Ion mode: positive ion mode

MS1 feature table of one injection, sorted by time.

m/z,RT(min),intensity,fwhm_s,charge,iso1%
617.576,15.73,3.9e1,8,-,-
480.452,15.73,3.4e1,6,-,-
146.978,15.73,3.4e1,6,-,-
452.419,15.73,1.3e1,6,-,-
567.559,15.74,5.7e1,10,-,-
658.608,15.74,5.4e1,10,-,-
494.472,15.74,5.3e1,5,-,-
652.667,15.74,5.2e1,6,-,-
609.607,15.74,5.1e1,10,-,-
714.680,15.74,3.2e1,5,-,-
490.431,15.74,1.3e1,3,-,-
628.577,15.75,5.0e1,12,-,-
674.650,15.75,4.3e1,3,-,-
656.601,15.75,3.5e1,4,-,-
702.665,15.75,3.1e1,5,-,-
533.471,15.75,2.2e1,4,-,-
526.516,15.75,7.2e1,5,-,-
644.609,15.75,5.6e1,5,-,-
614.560,15.75,5.4e1,3,-,-
586.531,15.75,5.4e1,4,-,-
700.658,15.75,3.5e1,5,-,-
507.471,15.75,2.0e1,5,-,-
701.649,15.75,1.7e1,4,-,-
510.496,15.76,7.5e1,5,-,-
555.561,15.76,5.5e1,8,-,-
605.574,15.76,4.7e1,3,-,-
518.470,15.76,4.2e1,6,-,-
545.475,15.76,2.2e1,5,-,-
456.448,15.76,1.9e1,5,-,-
110.019,15.76,1.6e1,5,-,-
619.441,15.76,1.1e1,5,-,-
678.680,15.77,3.9e1,4,-,-
141.953,15.77,1.8e1,5,-,-
369.293,15.77,1.7e1,5,-,-
383.271,15.77,1.5e1,5,-,-
648.635,15.78,7.2e1,11,-,-
553.546,15.78,6.0e1,16,-,-
621.603,15.78,5.2e1,4,-,-
679.671,15.78,2.7e1,8,-,-
129.986,15.78,1.7e1,8,-,-
610.617,15.79,7.1e1,12,-,-
630.592,15.79,6.5e1,6,-,-
593.574,15.79,5.6e1,7,-,-
589.535,15.79,4.7e1,7,-,-
663.651,15.79,4.3e1,4,-,-
532.482,15.79,3.9e1,4,-,-
654.581,15.79,3.2e1,5,-,-
165.988,15.79,2.0e1,3,-,-
557.575,15.79,1.7e1,6,-,-
697.636,15.79,1.6e1,5,-,-
646.613,15.80,7.0e1,14,-,-
496.479,15.80,7.0e1,20,-,-
512.511,15.80,6.6e1,16,-,-
658.622,15.80,5.0e1,4,-,-
672.637,15.80,4.9e1,18,-,-
313.229,15.80,1.4e1,6,-,-
157.081,15.80,7.2e1,40,-,-
624.627,15.80,6.9e1,5,-,-
607.586,15.80,5.1e1,11,-,-
692.686,15.80,3.9e1,11,-,-
670.615,15.80,3.5e1,5,-,-
535.489,15.80,3.5e1,5,-,-
492.448,15.80,3.0e1,10,-,-
706.697,15.80,2.8e1,9,-,-
702.684,15.80,2.7e1,4,-,-
730.707,15.80,2.3e1,4,-,-
395.219,15.81,7.5e1,5,-,-
650.656,15.81,7.0e1,7,-,-
560.511,15.81,6.9e1,30,1,51
600.545,15.81,5.1e1,18,-,-
724.691,15.81,2.1e1,3,-,-
717.703,15.81,2.0e1,2,-,-
813.505,15.81,1.6e1,2,-,-
469.460,15.81,1.2e1,4,-,-
765.469,15.81,1.2e1,4,-,-
526.528,15.82,7.1e1,12,-,-
586.517,15.82,5.8e1,4,-,-
525.507,15.82,4.7e1,8,-,-
575.533,15.82,4.3e1,9,-,-
623.628,15.82,4.1e1,7,-,-
542.562,15.82,3.7e1,10,-,-
112.515,15.82,3.7e1,17,-,-
514.513,15.82,3.4e1,4,-,-
559.501,15.82,2.1e1,4,-,-
497.494,15.82,2.1e1,7,-,-
454.443,15.82,1.7e1,5,-,-
502.432,15.82,1.2e1,3,-,-
650.647,15.83,6.5e1,17,-,-
645.597,15.83,3.1e1,5,-,-
547.497,15.83,2.7e1,4,-,-
614.558,15.84,5.7e1,8,-,-
664.655,15.84,5.4e1,15,-,-
612.599,15.84,4.8e1,5,-,-
556.570,15.84,4.8e1,6,-,-
480.441,15.84,3.6e1,3,1,42
115.962,15.84,2.6e1,4,-,-
519.467,15.84,2.1e1,5,-,-
740.694,15.84,1.6e1,4,-,-
596.608,15.85,7.1e1,7,-,-
567.558,15.85,6.1e1,3,-,-
537.519,15.85,4.2e1,13,-,-
570.587,15.85,4.1e1,5,-,-
521.477,15.85,2.9e1,4,-,-
712.664,15.85,2.3e1,10,-,-
693.671,15.85,1.7e1,5,-,-
727.715,15.85,1.5e1,5,-,-
510.501,15.86,6.9e1,3,-,-
520.481,15.86,6.1e1,7,-,-
544.486,15.86,4.1e1,6,-,-
504.452,15.86,2.5e1,7,-,-
643.597,15.86,2.1e1,7,-,-
551.534,15.87,5.8e1,23,-,-
607.597,15.87,5.5e1,7,-,-
525.511,15.87,4.5e1,7,-,-
675.644,15.87,3.3e1,5,-,-
661.641,15.87,2.9e1,4,-,-
679.683,15.87,2.7e1,3,-,-
720.717,15.87,2.4e1,4,-,-
339.341,15.87,1.6e1,5,-,-
683.624,15.87,1.6e1,4,-,-
976.571,15.87,1.3e1,5,-,-
712.457,15.88,5.8e1,4,-,-
664.668,15.88,5.7e1,4,-,-
688.654,15.88,4.5e1,10,-,-
555.560,15.88,4.4e1,6,-,-
631.584,15.88,3.5e1,8,-,-
528.548,15.88,3.3e1,8,-,-
523.506,15.89,3.3e1,5,-,-
499.501,15.89,2.3e1,7,-,-
516.459,15.89,2.2e1,6,-,-
103.956,15.89,2.2e1,12,-,-
779.456,15.89,1.8e1,3,-,-
539.525,15.90,5.4e1,7,-,-
652.671,15.90,5.2e1,3,-,-
688.666,15.90,4.1e1,10,-,-
663.660,15.90,3.8e1,3,-,-
112.513,15.90,3.3e1,5,-,-
706.703,15.90,2.9e1,3,-,-
384.335,15.90,2.6e1,7,-,-
243.880,15.90,2.0e1,6,-,-
650.640,15.91,7.2e1,3,-,-
510.496,15.91,6.9e1,12,-,-
610.607,15.91,6.8e1,6,-,-
607.587,15.91,6.2e1,5,-,-
157.084,15.91,6.2e1,6,-,-
485.345,15.91,4.6e1,12,-,-
702.683,15.91,3.9e1,2,-,-
558.498,15.91,3.8e1,6,-,-
484.486,15.91,3.4e1,5,-,-
413.277,15.91,3.1e1,5,-,-
734.727,15.91,1.9e1,4,-,-
678.672,15.91,5.3e1,9,-,-
686.656,15.91,4.6e1,9,-,-
691.679,15.91,3.2e1,11,-,-
599.529,15.91,2.9e1,4,-,-
527.521,15.91,2.7e1,2,-,-
458.471,15.91,1.1e1,5,-,-
644.599,15.92,5.9e1,11,1,53
617.573,15.92,4.5e1,4,-,-
383.296,15.92,4.3e1,4,-,-
506.460,15.92,4.3e1,3,-,-
509.470,15.92,3.7e1,4,-,-
700.658,15.92,3.3e1,7,-,-
521.489,15.92,2.7e1,5,-,-
630.586,15.93,7.2e1,9,-,-
498.492,15.93,4.8e1,8,-,-
628.573,15.93,4.5e1,5,-,-
575.523,15.93,4.2e1,7,-,-
718.704,15.93,3.6e1,5,-,-
495.455,15.93,2.4e1,4,-,-
442.313,15.93,1.9e1,4,-,-
101.507,15.93,1.5e1,7,-,-
136.018,15.93,1.4e1,8,-,-
715.663,15.93,1.2e1,3,-,-
662.644,15.94,6.7e1,13,-,-
621.603,15.94,5.9e1,15,-,-
586.537,15.94,4.6e1,7,-,-
397.285,15.94,3.8e1,3,-,-
675.665,15.94,2.8e1,5,-,-
654.675,15.94,2.6e1,5,-,-
573.503,15.94,2.6e1,6,-,-
223.988,15.94,2.5e1,7,-,-
504.445,15.94,2.3e1,4,-,-
687.647,15.94,2.1e1,3,-,-
638.657,15.95,6.1e1,4,-,-
526.531,15.95,5.9e1,5,-,-
143.067,15.95,3.0e1,26,-,-
486.494,15.95,2.0e1,4,-,-
563.523,15.96,4.2e1,6,-,-
589.543,15.96,4.2e1,11,-,-
615.547,15.96,3.3e1,7,-,-
507.471,15.96,2.2e1,10,-,-
567.564,15.97,6.5e1,6,-,-
607.600,15.97,6.4e1,6,-,-
664.655,15.97,6.2e1,7,-,-
656.596,15.97,4.1e1,12,-,-
653.661,15.97,3.0e1,4,-,-
611.464,15.97,2.8e1,4,-,-
641.592,15.97,2.0e1,6,-,-
610.617,15.97,7.4e1,6,1,46
140.995,15.97,4.1e1,10,-,-
482.465,15.97,3.7e1,10,-,-
547.503,15.97,2.9e1,3,-,-
478.440,15.97,2.3e1,9,-,-
537.508,15.98,5.0e1,11,-,-
532.482,15.98,4.4e1,6,-,-
659.621,15.98,3.6e1,7,-,-
668.647,15.98,3.2e1,4,-,-
708.689,15.98,2.3e1,5,-,-
553.545,15.99,6.1e1,18,-,-
551.519,15.99,5.2e1,5,-,-
583.592,15.99,4.6e1,26,-,-
182.962,15.99,3.2e1,7,-,-
657.610,15.99,2.7e1,6,-,-
533.478,15.99,1.8e1,5,-,-
752.694,15.99,1.1e1,6,-,-
579.562,16.00,6.6e1,23,-,-
644.609,16.00,6.6e1,7,-,-
605.574,16.00,6.2e1,11,-,-
512.519,16.00,6.1e1,3,-,-
635.630,16.00,4.5e1,5,-,-
563.532,16.00,3.7e1,2,-,-
506.468,16.00,3.7e1,6,-,-
637.651,16.00,3.5e1,5,-,-
677.670,16.00,2.9e1,9,-,-
673.636,16.00,2.6e1,7,-,-
616.572,16.01,7.2e1,20,-,-
614.549,16.01,5.2e1,4,-,-
549.514,16.01,3.6e1,9,-,-
704.688,16.01,3.5e1,9,-,-
456.446,16.01,1.8e1,4,-,-
618.409,16.01,1.5e1,4,-,-
105.952,16.01,1.2e1,4,-,-
453.793,16.01,1.2e1,6,-,-
660.645,16.02,6.9e1,8,-,-
674.653,16.02,6.3e1,11,-,-
658.624,16.02,6.1e1,10,-,-
535.499,16.02,3.4e1,7,-,-
716.687,16.02,2.8e1,7,-,-
720.716,16.02,2.5e1,3,-,-
100.006,16.02,1.2e1,6,-,-
546.500,16.02,6.3e1,5,-,-
520.477,16.02,5.9e1,3,-,-
570.593,16.02,3.4e1,4,-,-
639.653,16.02,3.3e1,12,-,-
498.898,16.02,2.0e1,5,-,-
705.678,16.02,1.6e1,4,-,-
690.685,16.03,4.9e1,3,-,-
586.527,16.03,4.3e1,11,-,-
617.587,16.03,4.2e1,4,-,-
362.928,16.03,2.5e1,7,-,-
186.978,16.03,2.4e1,3,-,-
504.447,16.03,2.2e1,4,-,-
421.323,16.03,1.9e1,5,-,-
729.692,16.03,1.7e1,5,-,-
634.857,16.03,1.7e1,7,-,-
581.576,16.04,7.3e1,20,-,-
630.596,16.04,7.0e1,9,1,47
144.979,16.04,7.0e1,6,-,-
293.285,16.04,4.1e1,4,-,-
601.543,16.04,3.6e1,4,-,-
349.267,16.04,3.5e1,3,-,-
575.524,16.04,3.4e1,4,-,-
716.702,16.04,2.9e1,6,-,-
700.663,16.04,2.8e1,7,-,-
687.646,16.04,2.6e1,4,-,-
547.496,16.04,2.1e1,4,-,-
534.500,16.05,7.2e1,18,-,-
652.660,16.05,5.6e1,11,-,-
600.539,16.05,5.4e1,4,-,-
597.605,16.05,3.7e1,12,-,-
470.454,16.05,3.2e1,3,-,-
518.462,16.05,3.1e1,8,-,-
584.512,16.05,2.4e1,3,-,-
648.629,16.06,7.3e1,9,-,-
526.522,16.06,7.0e1,7,-,-
593.576,16.06,6.4e1,21,-,-
539.521,16.06,4.7e1,5,-,-
712.674,16.06,2.4e1,5,-,-
669.589,16.06,1.8e1,8,-,-
579.555,16.07,6.2e1,10,-,-
565.541,16.07,6.2e1,11,-,-
642.595,16.07,5.4e1,12,1,52
143.957,16.07,5.2e1,8,-,-
146.983,16.07,4.8e1,13,-,-
158.963,16.07,4.3e1,12,-,-
484.480,16.07,3.6e1,12,-,-
561.504,16.07,3.4e1,5,-,-
513.511,16.07,2.5e1,5,-,-
468.447,16.07,2.0e1,4,-,-
758.758,16.07,1.5e1,6,-,-
529.554,16.07,1.2e1,5,-,-
901.549,16.08,4.9e1,4,-,-
666.677,16.08,4.6e1,11,-,-
663.660,16.08,3.7e1,5,-,-
584.609,16.08,3.3e1,7,-,-
547.484,16.08,2.4e1,4,-,-
427.329,16.08,2.3e1,4,-,-
113.011,16.08,2.1e1,8,-,-
443.319,16.08,1.4e1,4,-,-
591.562,16.08,5.9e1,17,-,-
569.579,16.08,5.1e1,7,-,-
521.479,16.08,2.5e1,14,-,-
571.601,16.08,1.4e1,4,-,-
617.572,16.09,4.3e1,3,-,-
555.568,16.09,4.2e1,4,-,-
265.965,16.09,3.4e1,12,-,-
687.653,16.09,2.4e1,4,-,-
486.496,16.09,1.7e1,4,-,-
602.564,16.10,6.6e1,4,-,-
607.588,16.10,6.5e1,13,-,-
658.616,16.10,5.4e1,6,-,-
692.693,16.10,4.6e1,3,-,-
603.553,16.10,4.4e1,6,-,-
541.542,16.10,3.5e1,4,-,-
571.484,16.10,3.0e1,5,-,-
527.518,16.10,2.6e1,3,-,-
186.978,16.10,2.5e1,3,-,-
726.669,16.10,2.0e1,3,-,-
616.576,16.11,6.8e1,9,-,-
184.984,16.11,5.4e1,16,-,-
496.478,16.11,4.1e1,3,-,-
670.605,16.11,3.7e1,6,-,-
470.466,16.11,2.8e1,3,-,-
533.479,16.11,2.2e1,6,-,-
142.986,16.11,1.6e1,5,-,-
600.545,16.12,6.2e1,9,-,-
534.492,16.12,5.7e1,5,-,-
614.558,16.12,5.4e1,11,-,-
430.912,16.12,4.6e1,13,-,-
586.526,16.12,4.1e1,6,-,-
700.654,16.12,3.5e1,3,-,-
111.517,16.12,3.0e1,15,-,-
480.446,16.12,2.9e1,5,-,-
689.665,16.12,2.5e1,4,-,-
452.421,16.12,1.2e1,7,-,-
515.521,16.12,1.1e1,6,-,-
522.491,16.13,7.3e1,8,-,-
526.528,16.13,6.5e1,15,-,-
598.594,16.13,5.2e1,4,-,-
589.538,16.13,5.0e1,13,-,-
508.485,16.13,4.5e1,4,-,-
628.570,16.13,4.4e1,7,-,-
645.610,16.13,3.6e1,5,-,-
514.527,16.13,2.5e1,5,-,-
492.440,16.13,2.1e1,4,-,-
102.089,16.13,1.4e1,3,-,-
605.576,16.13,5.3e1,8,-,-
611.617,16.13,4.2e1,6,-,-
427.303,16.13,2.4e1,4,-,-
747.742,16.13,1.8e1,3,-,-
688.660,16.14,5.3e1,19,-,-
546.491,16.14,5.1e1,5,-,-
525.509,16.14,4.4e1,8,-,-
672.632,16.14,4.3e1,11,-,-
720.728,16.14,2.1e1,5,-,-
113.015,16.14,2.0e1,17,-,-
589.547,16.15,4.7e1,5,-,-
605.560,16.15,4.7e1,4,-,-
520.472,16.15,3.9e1,5,-,-
527.529,16.15,3.1e1,8,-,-
587.521,16.15,3.0e1,3,-,-
588.537,16.16,7.1e1,5,-,-
633.601,16.16,4.6e1,10,-,-
651.668,16.16,3.8e1,4,-,-
601.540,16.16,3.1e1,6,-,-
509.471,16.16,2.9e1,6,-,-
730.701,16.16,2.1e1,4,-,-
145.951,16.16,1.6e1,8,-,-
512.511,16.17,7.2e1,12,-,-
560.506,16.17,5.4e1,5,-,-
642.587,16.17,4.8e1,5,-,-
661.635,16.17,4.3e1,15,-,-
675.640,16.17,2.7e1,9,-,-
422.348,16.17,2.0e1,3,-,-
443.334,16.17,1.8e1,4,-,-
449.366,16.17,1.3e1,8,-,-
635.628,16.18,4.5e1,10,-,-
430.905,16.18,4.2e1,5,-,-
140.994,16.18,3.2e1,4,-,-
684.634,16.18,3.1e1,3,-,-
718.724,16.18,2.8e1,3,-,-
498.899,16.18,2.6e1,14,-,-
103.956,16.18,2.4e1,18,-,-
647.621,16.19,4.3e1,11,-,-
670.621,16.19,3.6e1,6,-,-
634.881,16.19,2.1e1,6,-,-
313.226,16.19,1.7e1,7,-,-
664.669,16.20,7.0e1,10,-,-
581.568,16.20,6.1e1,4,-,-
510.498,16.20,6.1e1,5,-,-
476.423,16.20,1.3e1,5,-,-
662.648,16.21,7.5e1,16,-,-
525.516,16.21,4.1e1,4,-,-
497.481,16.21,2.0e1,3,-,-
487.364,16.21,2.0e1,4,-,-
685.629,16.21,1.8e1,6,-,-
110.016,16.21,1.3e1,15,-,-
624.636,16.22,7.0e1,20,-,-
631.589,16.22,4.0e1,9,-,-
